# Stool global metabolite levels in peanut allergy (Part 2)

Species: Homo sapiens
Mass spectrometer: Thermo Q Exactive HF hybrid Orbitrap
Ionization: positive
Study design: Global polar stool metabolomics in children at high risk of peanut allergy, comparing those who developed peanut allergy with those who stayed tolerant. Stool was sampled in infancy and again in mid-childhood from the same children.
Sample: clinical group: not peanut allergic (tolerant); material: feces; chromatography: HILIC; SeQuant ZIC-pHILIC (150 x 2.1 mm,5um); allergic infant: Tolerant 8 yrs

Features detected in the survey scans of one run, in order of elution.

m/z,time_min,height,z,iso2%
243.9797,27.84,1.3e5,-,-
94.9468,27.86,1.7e5,-,-
122.9460,27.88,1.6e5,-,-
250.8442,27.88,1.5e5,-,-
162.8997,27.90,5.6e5,-,-
140.9179,27.90,3.1e5,-,-
250.8423,27.90,1.8e5,-,-
112.9317,27.94,1.6e5,-,-
144.9277,28.00,2.3e5,-,-
188.1760,28.00,1.5e5,-,-
238.8763,28.04,1.4e5,-,-
153.9580,28.08,4.5e5,-,-
74.0720,28.25,2.1e5,-,-
146.9807,28.38,1.7e5,-,-
116.0711,28.86,1.4e5,-,-
89.1080,29.31,2.5e5,-,-
203.9560,29.48,1.7e5,-,-
